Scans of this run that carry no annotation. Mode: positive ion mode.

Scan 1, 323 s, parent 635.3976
109.1004 21
147.1156 18
158.0791 14
163.1191 13
249.1467 14
249.1803 19
267.1186 13
275.1599 16
277.1686 26
301.1930 18
317.1761 16
319.1915 17
324.2363 14
324.2588 20
325.1613 20
337.1006 38
355.1937 17
407.2402 16
433.2645 23
444.2600 17
447.2791 14
539.2690 15
598.4033 13
614.7209 14
632.4134 22
633.3499 29
633.4094 36
635.3910 100

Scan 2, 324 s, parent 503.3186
99.9770 5
106.0718 6
139.1140 4
143.1130 5
159.0231 4
159.1228 7
161.1001 7
166.1013 4
171.0764 5
174.0989 5
191.1087 4
203.1770 4
215.0896 4
253.1574 5
274.1927 5
278.7820 5
301.1789 5
302.1598 4
310.8471 5
334.2018 5
345.2052 11
346.2078 6
361.1936 7
407.2921 5
485.3193 6
486.3497 5
501.3208 7
503.3226 100

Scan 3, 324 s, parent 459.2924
104.1087 13
117.0724 11
125.0951 12
141.0691 12
144.0781 12
147.1160 12
149.0952 11
161.0927 23
167.0689 11
179.0877 14
185.1495 11
188.1323 11
191.0400 11
191.1087 11
193.0433 11
281.1676 12
287.1653 12
295.1137 12
313.2110 11
319.1973 19
328.2343 11
347.2498 14
372.2439 11
374.2223 11
448.8197 13
457.2693 11
457.2782 20
459.2946 100

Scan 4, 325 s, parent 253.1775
71.0454 13
80.9632 9
92.0508 13
105.0629 11
120.0260 12
121.0281 42
122.0334 23
123.0887 15
125.0222 14
149.0230 100
150.0282 31
151.0347 15
152.0678 9
157.1062 8
159.0814 12
161.0992 12
161.1364 14
172.9837 8
178.1291 10
191.1452 10
195.0995 12
201.1732 15
210.1353 7
211.0645 10

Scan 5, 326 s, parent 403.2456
92.0603 14
92.9075 13
95.0860 15
109.0584 12
113.1031 15
117.0686 13
119.0911 14
123.9506 15
137.0955 17
147.0125 12
149.0229 21
162.0876 13
181.1174 15
186.1392 15
197.1128 13
201.1253 14
221.1163 13
223.9908 12
227.0659 13
229.0906 13
241.0931 15
287.1668 20
303.1590 19
337.1067 12
383.2613 13
400.2813 13
401.2307 29
403.2482 100

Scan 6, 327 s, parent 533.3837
111.0150 3
123.0446 3
132.8587 3
149.1055 3
163.0485 3
170.1343 3
171.1018 6
185.0340 3
193.1270 4
194.0967 3
207.0051 3
223.1345 3
228.1209 3
277.1694 3
279.1954 5
368.2394 3
379.2335 3
393.6887 3
415.2778 5
433.3044 4
434.2852 4
447.3349 3
459.3042 3
514.3589 4
519.3441 3
530.3408 5
531.3690 30
533.3799 100

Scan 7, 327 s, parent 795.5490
109.0979 7
123.0931 6
125.0953 13
132.0600 6
141.0161 8
169.0829 7
177.0962 7
184.0723 10
189.0807 9
199.1477 7
211.1032 10
259.1958 7
323.2293 6
335.2149 7
361.2311 8
393.1956 8
454.2730 10
495.3211 8
503.2433 7
539.3314 7
540.3108 6
563.2817 10
598.3281 7
605.2858 7
779.4602 7
792.4841 8
793.4045 7
795.5480 100

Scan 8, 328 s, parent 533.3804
119.0948 3
165.1604 3
166.2139 3
193.1138 3
205.1145 3
208.1099 3
217.0800 4
235.1302 3
250.2233 3
265.1035 3
277.1781 4
279.1239 4
279.1937 3
291.1982 6
320.0253 3
327.2585 3
333.2027 5
357.1835 3
363.2045 3
363.3090 3
375.2126 3
433.2948 4
472.3010 3
487.3114 4
513.3552 4
530.3452 3
531.3652 33
533.3786 100

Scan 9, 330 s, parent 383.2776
71.0938 10
95.0837 11
103.0564 13
119.0888 11
121.0386 12
123.0839 11
132.9615 11
145.1039 11
151.0685 11
151.1078 11
152.0697 10
153.0571 16
155.0785 10
165.0932 15
170.0940 13
183.0775 11
195.0878 10
207.0703 10
215.1019 11
217.0949 10
227.0778 13
233.2378 11
244.1183 12
244.1836 10
257.1469 10
300.2395 10
335.6541 11
383.2743 100

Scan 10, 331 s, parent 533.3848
95.0501 5
101.0638 5
109.0608 5
121.0606 5
140.0893 5
151.0442 5
191.1019 6
207.0962 7
218.1659 5
227.1357 5
235.1015 5
277.1977 5
279.0216 6
334.1842 5
347.2012 7
363.2087 7
390.2194 5
415.2710 9
433.2834 11
447.3051 5
456.8942 5
489.3063 5
507.9188 5
513.3524 6
515.3774 7
531.2793 6
531.3676 56
533.3810 100

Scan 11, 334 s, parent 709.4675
151.0818 5
165.0854 5
184.0931 6
189.1265 5
193.1152 6
207.0942 7
221.1539 6
249.1521 6
275.1947 5
309.2331 5
320.2997 5
331.1900 7
361.2315 5
365.1347 5
393.2139 6
403.2336 5
409.2188 8
417.2507 6
428.2239 5
445.2518 6
519.3306 6
559.3639 6
591.3035 5
661.4490 5
706.4745 6
707.3821 5
707.4419 19
709.4686 100

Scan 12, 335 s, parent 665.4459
71.8842 5
91.0708 5
109.0637 5
129.0698 5
143.0921 5
165.1294 5
180.0903 6
185.0744 5
187.1387 5
195.0921 5
205.1239 5
223.1467 5
245.0674 5
267.1532 8
309.1755 9
337.0845 7
351.1861 6
369.1631 7
389.8470 5
419.3198 5
421.2643 8
477.8028 6
547.3005 6
622.3722 6
661.7356 5
662.4296 6
663.4344 17
665.4461 100

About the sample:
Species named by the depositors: Homo sapiens
Mass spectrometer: maXis
Study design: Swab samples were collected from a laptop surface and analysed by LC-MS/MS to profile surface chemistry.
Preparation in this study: Swabs of laptop surface extracted and analysed by LC-MS/MS on a Bruker maXis instrument.
Material: laptop surface swab
Setting: laptop surface
Study: laptop v3
